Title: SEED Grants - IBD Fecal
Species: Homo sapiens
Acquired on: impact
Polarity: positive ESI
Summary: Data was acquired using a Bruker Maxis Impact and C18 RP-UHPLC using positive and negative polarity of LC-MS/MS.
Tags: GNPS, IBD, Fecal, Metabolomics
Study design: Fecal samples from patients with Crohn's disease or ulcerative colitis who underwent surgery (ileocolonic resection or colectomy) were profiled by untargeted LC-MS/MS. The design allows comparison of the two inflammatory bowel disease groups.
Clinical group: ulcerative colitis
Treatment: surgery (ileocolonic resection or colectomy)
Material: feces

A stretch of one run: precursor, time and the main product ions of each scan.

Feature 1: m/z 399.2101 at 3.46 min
120.0781;27.1%|305.1541;21.8%|374.1858;32.3%|393.2115;21.8%|396.1996;33.2%|396.7030;70.8%|399.2087;100.0%

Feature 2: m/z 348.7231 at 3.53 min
107.0472;18.9%|147.0427;5.0%|207.0822;10.5%|225.0909;100.0%|226.0959;21.2%|249.0902;11.9%|267.1034;29.9%|268.1062;5.8%|285.1143;14.6%

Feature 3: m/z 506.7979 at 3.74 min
129.1049;57.0%|156.0748;55.5%|180.1006;100.0%|345.1384;70.8%|349.1877;57.7%|449.2264;55.5%|484.7599;65.0%|493.2779;59.9%

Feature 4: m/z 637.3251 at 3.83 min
343.1665;41.7%|344.1729;100.0%|345.1780;20.6%|469.2578;19.7%|470.2606;5.8%|510.2248;4.2%|512.2390;14.7%|513.2438;5.6%|633.8404;6.7%|634.3448;10.4%|637.3228;41.8%

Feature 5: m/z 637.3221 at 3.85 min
333.0681;4.6%|343.1663;45.0%|344.1740;100.0%|345.1776;18.1%|469.2588;18.8%|470.2644;8.6%|510.2286;7.5%|512.2390;14.5%|633.8381;10.8%|634.3456;12.5%|637.3223;36.9%

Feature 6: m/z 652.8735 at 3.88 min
89.0594;97.1%|111.0453;38.9%|133.0877;100.0%|177.1110;43.4%|180.0986;62.1%|261.1349;40.4%|283.1837;41.4%|287.1357;37.4%|393.2056;82.8%|481.2635;61.6%|525.2891;41.9%

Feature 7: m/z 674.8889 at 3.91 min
89.0612;26.0%|133.0851;100.0%|437.2379;53.7%|481.2596;25.7%|525.2844;25.4%

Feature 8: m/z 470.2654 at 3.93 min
126.0913;7.1%|166.0856;6.7%|180.1020;4.8%|285.1598;7.3%|344.1733;9.4%|345.1818;100.0%|346.1839;29.0%|470.2644;69.0%

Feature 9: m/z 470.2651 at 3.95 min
126.0909;6.7%|166.0867;8.1%|180.1019;6.2%|271.1472;4.5%|285.1578;4.2%|344.1715;7.8%|345.1806;100.0%|346.1862;28.0%|470.2657;47.1%

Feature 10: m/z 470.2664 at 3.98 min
126.0922;10.5%|156.0762;7.3%|166.0870;5.4%|168.1037;4.9%|180.1017;15.5%|199.1828;8.3%|245.1864;5.5%|272.1429;7.6%|285.1632;6.7%|345.1830;100.0%|346.1841;20.8%|468.2480;4.9%|468.3040;13.8%|470.2635;49.9%

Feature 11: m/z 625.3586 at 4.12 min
477.9908;5.1%|540.0053;11.7%|558.0158;5.4%|622.0291;100.0%|623.0321;24.4%

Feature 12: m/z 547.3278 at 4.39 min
180.1025;29.4%|272.1517;75.9%|297.1619;26.9%|298.1673;100.0%|299.1718;36.2%|420.2291;27.1%|422.2432;67.1%|423.2496;39.7%|545.3076;24.5%|545.3448;27.1%|547.3237;82.6%

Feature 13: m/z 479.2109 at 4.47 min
182.0969;6.9%|210.0916;4.6%|211.1130;13.9%|212.1053;4.6%|224.0847;5.8%|238.1250;39.0%|239.1276;6.6%|240.1037;5.2%|268.1335;72.5%|269.1376;17.3%|380.3327;100.0%|381.3347;25.8%|382.3479;90.7%|383.3537;16.8%|398.3430;26.7%|399.3483;10.0%|400.3549;5.7%|449.1931;10.5%

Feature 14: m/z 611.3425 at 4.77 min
108.0834;7.1%|150.0923;58.3%|166.0888;8.0%|168.1020;92.7%|169.1052;5.9%|180.1027;21.2%|194.0798;4.2%|233.1656;8.3%|275.1770;59.0%|276.1772;12.5%|277.1589;6.7%|293.1858;100.0%|294.1887;21.5%|301.1579;7.3%|319.1675;5.5%|611.3397;7.3%

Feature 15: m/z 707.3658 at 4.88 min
290.0967;6.0%|292.1176;5.9%|439.1740;7.5%|457.1864;14.0%|458.1942;7.4%|470.2665;17.8%|471.2548;6.6%|564.2597;5.8%|582.2792;37.1%|583.2846;15.8%|595.3521;22.3%|596.3503;10.1%|689.3604;7.4%|705.3805;6.2%|707.3629;100.0%

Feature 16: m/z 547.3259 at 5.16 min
255.1504;24.9%|422.2444;100.0%|423.2476;31.6%|547.3287;24.8%

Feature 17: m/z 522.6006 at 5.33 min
298.3520;2.7%|522.5975;100.0%

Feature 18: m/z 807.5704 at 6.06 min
357.2831;5.1%|413.2669;20.5%|414.2700;5.6%|415.2831;100.0%|416.2854;24.0%|433.2942;15.9%|434.2960;5.2%

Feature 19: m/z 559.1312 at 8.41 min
225.0564;5.6%|227.0421;4.3%|355.0646;3.8%|357.0693;11.1%|559.1315;100.0%

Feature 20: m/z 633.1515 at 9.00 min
223.0657;5.6%|224.0617;2.4%|225.0542;3.3%|285.0156;3.2%|287.0069;2.7%|299.0639;5.5%|300.0645;3.4%|301.0574;3.0%|301.0839;2.5%|303.0587;2.4%|355.0706;3.8%|356.0688;7.5%|357.0662;9.9%|358.0616;2.5%|361.0240;4.2%|373.0994;2.5%|431.0984;3.0%|633.1511;100.0%
